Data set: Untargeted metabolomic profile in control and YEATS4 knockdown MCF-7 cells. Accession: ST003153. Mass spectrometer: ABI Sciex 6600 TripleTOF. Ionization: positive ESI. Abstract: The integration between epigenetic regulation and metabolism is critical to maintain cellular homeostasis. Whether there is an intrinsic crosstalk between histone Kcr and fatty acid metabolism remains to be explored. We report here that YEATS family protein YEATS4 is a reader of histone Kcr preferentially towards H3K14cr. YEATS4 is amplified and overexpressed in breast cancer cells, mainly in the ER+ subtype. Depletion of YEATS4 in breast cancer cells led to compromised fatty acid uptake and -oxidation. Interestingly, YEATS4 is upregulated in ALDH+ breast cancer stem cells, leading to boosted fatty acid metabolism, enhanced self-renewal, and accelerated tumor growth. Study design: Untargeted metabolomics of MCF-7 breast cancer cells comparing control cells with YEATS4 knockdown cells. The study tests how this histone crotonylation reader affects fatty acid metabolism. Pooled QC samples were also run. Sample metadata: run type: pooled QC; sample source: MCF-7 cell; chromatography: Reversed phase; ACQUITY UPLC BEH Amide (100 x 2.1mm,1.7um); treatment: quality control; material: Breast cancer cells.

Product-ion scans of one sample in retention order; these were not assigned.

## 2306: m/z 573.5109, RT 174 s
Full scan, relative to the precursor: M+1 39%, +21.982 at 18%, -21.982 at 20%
strong (>30%): 573.504
medium (5-30%): 81.070 83.092 95.093 109.106 119.088 163.160 184.085 237.237 245.237 262.052 313.275 319.276
weak (<5%): 42.032

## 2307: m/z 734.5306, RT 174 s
strong (>30%): 184.081 549.511
medium (5-30%): 185.083 186.087 573.504
weak (<5%): 97.103 158.873 237.226 311.269

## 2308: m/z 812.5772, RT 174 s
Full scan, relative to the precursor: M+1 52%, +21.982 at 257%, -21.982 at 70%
strong (>30%): 627.560 734.588
medium (5-30%): 184.077 185.091 341.310 361.287 535.495 549.511 625.548 626.550 812.567

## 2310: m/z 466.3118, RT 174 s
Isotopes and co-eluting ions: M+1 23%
strong (>30%): 104.109 184.083 325.288
medium (5-30%): 44.053 62.063 67.056 86.088 93.072 95.086 125.002 135.110 155.014 171.114 215.862

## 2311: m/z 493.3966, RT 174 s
strong (>30%): 184.081
weak (<5%): 325.293

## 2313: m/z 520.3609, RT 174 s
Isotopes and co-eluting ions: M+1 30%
strong (>30%): 104.111 184.077 520.367
medium (5-30%): 85.985 86.101 89.062 95.112 125.003 133.101 258.120 367.347 490.348 502.358 508.348

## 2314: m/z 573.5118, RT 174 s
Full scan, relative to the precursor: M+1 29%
strong (>30%): 573.507
medium (5-30%): 69.075 81.073 95.094 121.104 123.123 135.123 184.085 237.231 262.066 263.248 470.874 520.380
weak (<5%): 67.055

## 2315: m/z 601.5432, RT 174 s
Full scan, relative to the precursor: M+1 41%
strong (>30%): 601.540
medium (5-30%): 95.089 109.103 123.115 313.290 362.095 573.511
weak (<5%): 55.055 67.053 71.088 81.072 83.090 239.246 363.109

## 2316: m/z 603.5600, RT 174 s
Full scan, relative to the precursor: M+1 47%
strong (>30%): 603.565
medium (5-30%): 109.103 265.263 601.537
weak (<5%): 67.056 71.088 79.056 81.072 83.091 93.074 95.089 97.069 121.106 123.119

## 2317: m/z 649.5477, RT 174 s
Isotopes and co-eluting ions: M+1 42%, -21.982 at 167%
strong (>30%): 649.549
medium (5-30%): 603.559
weak (<5%): 67.056 69.069 71.050 81.072 91.056 95.086 109.103 119.087 121.106 133.108 265.259 339.293

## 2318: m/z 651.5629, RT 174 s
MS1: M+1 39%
strong (>30%): 651.564
medium (5-30%): 649.539
weak (<5%): 67.054 69.071 71.088 79.056 81.072 93.072 95.086 109.102 119.087 121.106 265.263 341.315

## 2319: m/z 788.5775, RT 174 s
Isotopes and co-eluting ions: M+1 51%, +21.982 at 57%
strong (>30%): 603.555 651.560
medium (5-30%): 184.079

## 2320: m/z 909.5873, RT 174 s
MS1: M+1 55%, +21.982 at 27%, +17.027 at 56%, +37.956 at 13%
strong (>30%): 603.559 649.542 909.586
medium (5-30%): 283.034 293.239 339.301 788.661
weak (<5%): 231.063 311.259 367.288 385.298 524.298 558.419 601.544

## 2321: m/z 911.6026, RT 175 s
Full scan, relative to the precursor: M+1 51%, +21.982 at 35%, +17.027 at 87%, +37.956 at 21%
strong (>30%): 651.568 909.577 911.591
medium (5-30%): 339.311 341.320 369.294 649.567 650.553 726.584
weak (<5%): 367.282 385.092 627.311 893.597

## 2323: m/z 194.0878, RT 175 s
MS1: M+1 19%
strong (>30%): 91.056
medium (5-30%): 76.041
weak (<5%): 65.039

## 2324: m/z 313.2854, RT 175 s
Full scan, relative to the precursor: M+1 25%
strong (>30%): 91.056
medium (5-30%): 71.086 76.040 85.103
weak (<5%): 43.053 57.072 73.979 82.011 101.079 163.083 185.083 233.114 243.804 261.027

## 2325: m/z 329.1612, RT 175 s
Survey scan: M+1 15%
strong (>30%): 98.986 120.081 136.078
medium (5-30%): 91.058 103.058 119.047 165.059 266.159
weak (<5%): 65.085 69.061 80.978 93.076 108.005 116.904

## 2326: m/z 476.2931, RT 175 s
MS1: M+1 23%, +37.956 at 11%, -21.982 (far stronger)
strong (>30%): 433.247
medium (5-30%): 313.293 415.235
weak (<5%): 119.050 120.084 120.968 131.888 136.082 164.017 177.000 195.018 335.272

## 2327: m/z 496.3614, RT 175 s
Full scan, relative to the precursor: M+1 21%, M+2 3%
strong (>30%): 104.111 184.081 496.360
medium (5-30%): 478.350
weak (<5%): 86.099

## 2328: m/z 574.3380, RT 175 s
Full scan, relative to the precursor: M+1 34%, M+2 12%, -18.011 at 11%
strong (>30%): 104.111 184.081 496.360
medium (5-30%): 262.057 478.347
weak (<5%): 313.288

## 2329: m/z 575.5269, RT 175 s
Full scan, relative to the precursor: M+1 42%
strong (>30%): 575.528
medium (5-30%): 95.088 237.231 265.261
weak (<5%): 69.073 81.072 83.086 97.103 109.102 111.119 121.106 123.120 135.121 219.215

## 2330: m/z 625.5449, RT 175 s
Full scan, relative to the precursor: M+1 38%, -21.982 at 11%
strong (>30%): 625.552
medium (5-30%): 81.070 95.088 119.088 339.303 575.525
weak (<5%): 69.071 91.060 93.074 121.106 159.121 203.183 265.259 341.318

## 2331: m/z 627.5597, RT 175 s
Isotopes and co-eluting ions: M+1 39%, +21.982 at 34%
strong (>30%): 341.318 627.561
medium (5-30%): 203.185 339.309 625.552
weak (<5%): 57.072 79.055 81.073 91.056 95.088 107.087 109.105 121.104 131.089

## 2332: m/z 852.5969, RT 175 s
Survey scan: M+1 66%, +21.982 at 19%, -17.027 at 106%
strong (>30%): 575.528 627.553
medium (5-30%): 341.313

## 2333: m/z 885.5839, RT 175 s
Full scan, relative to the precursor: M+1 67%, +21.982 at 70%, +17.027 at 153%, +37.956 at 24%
strong (>30%): 625.541
medium (5-30%): 313.283 339.298 575.542 623.522 624.526 885.578
weak (<5%): 269.238 314.291

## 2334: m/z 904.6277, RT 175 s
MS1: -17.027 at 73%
strong (>30%): 627.561
medium (5-30%): 599.539 625.559 626.554
weak (<5%): 269.231 339.303 340.309 341.320 624.540 644.559 885.591

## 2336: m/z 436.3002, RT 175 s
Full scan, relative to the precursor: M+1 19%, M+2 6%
strong (>30%): 44.052 154.939 166.050 179.063 186.146 219.176 232.889 280.230 287.201 302.023 310.726 327.879 342.259 430.301

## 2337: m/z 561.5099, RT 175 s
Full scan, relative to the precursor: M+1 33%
strong (>30%): 43.016 57.070 69.070 81.070 83.086 91.958 95.089 97.118 99.105 112.087 121.100 123.112 135.123 223.220

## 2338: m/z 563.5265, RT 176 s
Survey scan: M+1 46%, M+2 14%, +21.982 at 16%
strong (>30%): 563.519
medium (5-30%): 71.086 81.065 83.086 85.103 95.085 123.120 184.075 239.242 428.481 561.505
weak (<5%): 90.991 91.912 97.066

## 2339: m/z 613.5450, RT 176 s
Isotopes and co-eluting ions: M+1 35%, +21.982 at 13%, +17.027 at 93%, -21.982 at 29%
strong (>30%): 327.302 613.537
medium (5-30%): 55.055 60.091 67.056 69.069 71.087 81.072 119.087 253.260 325.294 381.320 563.295 563.515

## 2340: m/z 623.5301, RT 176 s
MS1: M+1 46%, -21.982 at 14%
strong (>30%): 623.529
weak (<5%): 67.056 71.086 79.056 81.072 93.074 95.089 105.074 109.104 119.087 131.089 239.248 313.283 339.309

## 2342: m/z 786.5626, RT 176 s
strong (>30%): 184.079 575.525 601.551
medium (5-30%): 760.621

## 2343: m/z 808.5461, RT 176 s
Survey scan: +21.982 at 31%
strong (>30%): 184.079 601.537 623.536 786.626
medium (5-30%): 208.004 262.062 313.280 352.305 398.286 547.487 548.497 786.477
weak (<5%): 40.033 60.073

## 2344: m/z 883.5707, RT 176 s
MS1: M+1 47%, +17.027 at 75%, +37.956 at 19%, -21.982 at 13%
strong (>30%): 623.526
medium (5-30%): 313.283 606.577 808.642
weak (<5%): 269.233 293.237 311.274 317.080 339.324 367.293 385.274 452.156 537.312 548.507

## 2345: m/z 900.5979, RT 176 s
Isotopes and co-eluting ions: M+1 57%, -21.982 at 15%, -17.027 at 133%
strong (>30%): 623.529

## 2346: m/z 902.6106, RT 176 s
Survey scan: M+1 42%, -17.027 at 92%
strong (>30%): 625.549
medium (5-30%): 623.522 624.533
weak (<5%): 339.304 642.545

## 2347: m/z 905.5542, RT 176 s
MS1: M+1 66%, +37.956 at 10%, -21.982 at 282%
strong (>30%): 625.535 628.558 905.551
medium (5-30%): 92.996 283.032 339.296 341.318 426.406 599.526 600.566 624.519 626.537 627.564 645.573

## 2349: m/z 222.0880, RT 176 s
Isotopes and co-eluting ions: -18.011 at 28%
strong (>30%): 56.051 61.012 104.058 174.083
medium (5-30%): 45.035 74.025 84.046 98.979 102.056 110.063 119.078 128.080 133.035 158.102

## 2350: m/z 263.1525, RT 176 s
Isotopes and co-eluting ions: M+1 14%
strong (>30%): 56.053 86.099 104.056
medium (5-30%): 44.051 61.012 69.075 70.983 74.064 102.059 136.064 141.106 172.112 198.119 232.094

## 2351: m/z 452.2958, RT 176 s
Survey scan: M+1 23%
strong (>30%): 44.051 311.271
medium (5-30%): 83.089 155.021 216.074 280.272
weak (<5%): 62.061 97.103 123.119 219.222 237.235

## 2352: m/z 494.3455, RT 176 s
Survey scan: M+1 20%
strong (>30%): 104.109 184.079 494.339
medium (5-30%): 476.330
weak (<5%): 86.099 311.271

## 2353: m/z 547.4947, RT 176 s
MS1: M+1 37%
strong (>30%): 104.108 184.079 494.346 547.497
medium (5-30%): 67.055 69.070 81.073 95.090 109.105 111.118 121.109 209.197 237.229 476.333

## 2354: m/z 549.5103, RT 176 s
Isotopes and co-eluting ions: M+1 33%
strong (>30%): 549.508
medium (5-30%): 83.087 95.088 109.104 237.231 547.491
weak (<5%): 57.070 67.058 71.086 81.073 85.104 97.100 123.119 239.239

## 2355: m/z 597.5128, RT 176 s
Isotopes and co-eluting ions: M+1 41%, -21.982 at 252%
strong (>30%): 313.280 549.505 597.511
medium (5-30%): 67.054 71.088 83.087 91.056 95.088 97.106 119.088 123.123 159.119 239.244 311.279

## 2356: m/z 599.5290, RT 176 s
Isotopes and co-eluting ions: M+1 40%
strong (>30%): 313.280 599.533
medium (5-30%): 95.086 203.182 239.244 367.302
weak (<5%): 57.070 71.087 81.070 109.106 119.095 133.108 269.240 597.501

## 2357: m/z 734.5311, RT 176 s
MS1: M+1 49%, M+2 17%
strong (>30%): 184.077 549.508
medium (5-30%): 313.290 599.530
weak (<5%): 185.082 311.271

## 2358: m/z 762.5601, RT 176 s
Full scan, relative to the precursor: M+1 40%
strong (>30%): 577.543
medium (5-30%): 184.081 549.512 734.581
weak (<5%): 575.532 576.531

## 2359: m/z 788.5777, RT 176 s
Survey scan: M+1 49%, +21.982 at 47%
strong (>30%): 603.555
medium (5-30%): 184.079 577.543
weak (<5%): 352.292 762.619

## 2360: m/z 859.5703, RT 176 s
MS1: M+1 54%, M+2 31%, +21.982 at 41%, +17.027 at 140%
strong (>30%): 599.526 603.555
medium (5-30%): 184.083 245.235 269.231 287.246 313.288 343.273 367.304 555.302 598.515 788.638 841.566

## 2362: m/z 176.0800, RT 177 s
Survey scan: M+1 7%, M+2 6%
strong (>30%): 56.050 61.014 84.047 133.054 158.071
medium (5-30%): 40.913 44.014 45.917 47.028 55.025 67.954 73.023 76.930 80.050

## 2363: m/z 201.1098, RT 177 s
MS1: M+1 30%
strong (>30%): 41.979 45.047 45.953 50.010 76.932 87.091 91.975 93.072 98.975 100.103 132.085 141.038 154.100 159.105

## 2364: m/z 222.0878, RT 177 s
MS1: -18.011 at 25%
strong (>30%): 56.051 61.012 104.058 110.063
medium (5-30%): 45.033 74.023 84.044 87.025 98.976 102.056 128.076 130.053 133.037 174.079

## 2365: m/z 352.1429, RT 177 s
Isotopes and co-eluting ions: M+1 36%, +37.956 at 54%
strong (>30%): 56.049 61.010 84.047 97.978 104.058 110.064 140.076 169.081 282.172 288.114 290.143 334.136 352.146
medium (5-30%): 64.899

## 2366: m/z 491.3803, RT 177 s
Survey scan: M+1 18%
strong (>30%): 184.079
weak (<5%): 60.084 86.100 104.109 125.000 136.070 201.860 242.776 272.151 282.302 308.703 352.141 432.213 448.253

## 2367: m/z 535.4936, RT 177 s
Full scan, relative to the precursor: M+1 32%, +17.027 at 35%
strong (>30%): 57.069 71.073 83.089 94.069 95.086 109.104 111.124 135.111 147.068 168.072 184.083 237.226 251.244 281.061

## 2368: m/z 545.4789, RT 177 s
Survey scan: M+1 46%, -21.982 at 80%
strong (>30%): 535.508 545.480
medium (5-30%): 46.923 55.022 83.086 109.108 135.116 149.855 292.104 307.785 378.928 434.805 446.039 477.558

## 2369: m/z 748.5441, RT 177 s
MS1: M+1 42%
strong (>30%): 184.077 563.525
medium (5-30%): 185.078 338.277 549.525 575.539 737.906
weak (<5%): 69.929 102.062 178.101 179.166 186.081 313.283 335.367

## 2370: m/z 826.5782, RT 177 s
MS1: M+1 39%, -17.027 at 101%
strong (>30%): 549.508
medium (5-30%): 184.075 521.477 563.519 566.548 627.568 641.580 653.568 739.472 748.638
weak (<5%): 102.053 134.827 223.992 299.068

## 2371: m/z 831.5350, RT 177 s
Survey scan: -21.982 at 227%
strong (>30%): 184.077 534.734 549.508 571.476 627.561 645.594 826.556
medium (5-30%): 141.183 198.066 269.236 283.029 285.247 354.971 389.980

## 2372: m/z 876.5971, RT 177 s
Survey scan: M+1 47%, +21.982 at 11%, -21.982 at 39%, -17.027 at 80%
strong (>30%): 599.529
medium (5-30%): 313.293 554.087 554.563 555.077 555.553 556.074 557.092 571.497 616.537 789.494 831.538

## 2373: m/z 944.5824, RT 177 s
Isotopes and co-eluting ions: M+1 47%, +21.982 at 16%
strong (>30%): 339.293 385.293 944.579
medium (5-30%): 54.019 142.028 311.254 462.316 508.304 560.297 599.529 606.272 649.578 785.558 803.531

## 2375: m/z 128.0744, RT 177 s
strong (>30%): 41.917 43.005 44.051 44.931 55.898 57.988 59.077 61.062 62.092 62.898 63.962 82.064 86.064 111.032

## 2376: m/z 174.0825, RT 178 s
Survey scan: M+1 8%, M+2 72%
strong (>30%): 84.044 110.063 130.066
medium (5-30%): 45.037 55.022 56.054 64.007 69.073 72.080 74.024 74.938 80.049 86.100 97.042

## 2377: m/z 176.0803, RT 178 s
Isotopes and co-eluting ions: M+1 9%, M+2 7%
strong (>30%): 50.958 56.056 58.994 61.009 74.930 76.934 89.866 110.061 118.068 130.069 131.073 132.045 133.053 158.087

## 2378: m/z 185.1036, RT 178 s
strong (>30%): 82.072 110.067
medium (5-30%): 58.070

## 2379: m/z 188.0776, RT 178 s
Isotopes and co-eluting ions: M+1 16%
strong (>30%): 110.070
medium (5-30%): 58.073 72.046 82.073 118.066
weak (<5%): 74.933 84.082 86.006 91.036 97.067 100.085 111.099 115.063 128.069

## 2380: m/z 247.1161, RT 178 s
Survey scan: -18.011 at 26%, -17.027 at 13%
strong (>30%): 118.068 130.069 132.080 136.067 146.067 159.100 188.076
medium (5-30%): 60.083 61.009 74.931 78.987 84.044 144.083 170.066

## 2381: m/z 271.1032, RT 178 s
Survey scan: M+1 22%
strong (>30%): 97.027 118.068 122.026 139.052
medium (5-30%): 40.066 73.026 95.055 95.910 103.057 132.088 137.072 138.064 173.988 185.822

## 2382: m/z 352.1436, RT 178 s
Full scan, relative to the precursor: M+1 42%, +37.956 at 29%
strong (>30%): 140.076 161.073 334.130
medium (5-30%): 50.009 50.928 51.994 57.084 64.901 78.962 98.999 113.119 115.084 116.861 118.043

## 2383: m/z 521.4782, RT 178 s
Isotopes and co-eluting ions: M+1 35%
strong (>30%): 521.484
medium (5-30%): 57.073 67.056 71.089 81.072 83.087 85.104 95.092 97.103 109.105 121.103 184.079 209.191 239.242

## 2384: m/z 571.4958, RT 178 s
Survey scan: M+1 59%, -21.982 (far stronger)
strong (>30%): 521.474
medium (5-30%): 69.069 71.086 85.100 95.088 97.107 105.072 107.086 115.083 119.090 203.192 217.204 285.263 361.109

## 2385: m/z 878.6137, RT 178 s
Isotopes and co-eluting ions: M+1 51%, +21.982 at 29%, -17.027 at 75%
strong (>30%): 601.537
medium (5-30%): 571.315 571.487 603.586 605.598 693.620 861.579
weak (<5%): 54.021 88.000 104.108 165.101 182.232 194.240 216.182

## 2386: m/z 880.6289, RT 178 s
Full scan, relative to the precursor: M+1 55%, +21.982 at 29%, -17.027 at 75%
strong (>30%): 603.559
medium (5-30%): 157.156 575.518 601.565 620.567 695.546 793.535 878.575

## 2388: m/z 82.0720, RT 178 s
strong (>30%): 40.020 41.023 42.034 43.069 45.970 47.945 50.013 50.932 52.029 54.045 60.053 60.957 63.969 66.000

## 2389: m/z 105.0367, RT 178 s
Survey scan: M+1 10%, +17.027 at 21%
strong (>30%): 51.023 77.038
medium (5-30%): 40.005 44.053 47.020 50.014 51.897 53.037 53.925 55.067 56.047 56.948 57.926 58.070

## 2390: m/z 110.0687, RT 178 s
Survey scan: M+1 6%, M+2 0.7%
strong (>30%): 54.043 82.073
medium (5-30%): 52.030 58.070

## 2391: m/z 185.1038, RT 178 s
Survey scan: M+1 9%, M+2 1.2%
strong (>30%): 82.072 110.069
weak (<5%): 58.071

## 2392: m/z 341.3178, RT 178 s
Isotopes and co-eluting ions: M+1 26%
strong (>30%): 110.070
medium (5-30%): 58.069 82.073
weak (<5%): 54.041

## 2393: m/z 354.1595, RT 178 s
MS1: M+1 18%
strong (>30%): 130.069 150.058 152.076 225.095 281.136
medium (5-30%): 159.096 163.092 181.102 207.082 249.108 267.118 275.129 292.160 293.143

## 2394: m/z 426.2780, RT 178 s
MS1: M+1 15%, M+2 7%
strong (>30%): 130.071 225.099 281.143 285.259 293.138
medium (5-30%): 41.918 44.051 134.061 150.053 152.078 159.824 163.095 207.084 254.254

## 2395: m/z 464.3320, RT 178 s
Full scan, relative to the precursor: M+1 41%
strong (>30%): 44.050 53.077 73.049 183.932 216.070 225.962 260.011 285.261 288.866 289.798 341.025 343.013 345.205 431.097

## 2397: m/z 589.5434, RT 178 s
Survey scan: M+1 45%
strong (>30%): 341.313 589.540
medium (5-30%): 81.072 95.088 135.123 142.031 153.137 163.153 184.079 310.320 340.314 421.285 482.379
weak (<5%): 44.049

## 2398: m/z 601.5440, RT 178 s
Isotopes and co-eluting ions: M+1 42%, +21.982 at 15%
strong (>30%): 71.091 81.070 95.090 97.103 107.090 123.123 263.241 265.266 589.534
medium (5-30%): 83.086 109.111 111.115 135.118 149.135

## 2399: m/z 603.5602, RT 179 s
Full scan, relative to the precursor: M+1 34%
strong (>30%): 603.562
medium (5-30%): 265.263 601.541
weak (<5%): 57.070 67.058 81.072 83.083 95.088 97.106 109.104 111.118 135.121 151.154 247.248

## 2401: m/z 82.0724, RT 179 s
strong (>30%): 41.024 42.038 54.043
medium (5-30%): 40.020 44.051 46.070 48.040 48.965 50.977 52.035 63.892 64.064 64.937 66.953

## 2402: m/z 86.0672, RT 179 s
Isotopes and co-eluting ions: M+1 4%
strong (>30%): 41.040 41.913 43.019 43.923 45.963 47.069 52.033 56.050 57.057 58.075 65.029 66.928 67.928 86.066

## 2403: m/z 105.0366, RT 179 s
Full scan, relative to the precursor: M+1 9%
strong (>30%): 51.024 77.040
medium (5-30%): 40.010 43.051 44.920 45.025 46.038 50.015 53.040 53.997 54.964 55.076 56.080 75.971

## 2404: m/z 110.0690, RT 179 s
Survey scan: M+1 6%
strong (>30%): 54.043 82.072
medium (5-30%): 52.029 58.071

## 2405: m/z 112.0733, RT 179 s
strong (>30%): 82.072
medium (5-30%): 42.033 52.029 54.043 58.071 83.056 94.045 110.082
weak (<5%): 40.017 53.034 68.009 69.048 84.082 95.029

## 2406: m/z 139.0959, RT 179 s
strong (>30%): 93.046 121.042
medium (5-30%): 40.037 49.003 49.988 66.036 82.073 83.046 95.997 105.985 110.075 112.046 123.092 124.829

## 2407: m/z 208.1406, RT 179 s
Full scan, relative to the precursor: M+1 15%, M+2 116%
strong (>30%): 79.060 103.055 107.054 131.057 193.150
medium (5-30%): 45.034 57.033 58.069 59.052 60.084 87.046 105.081 178.133 192.145
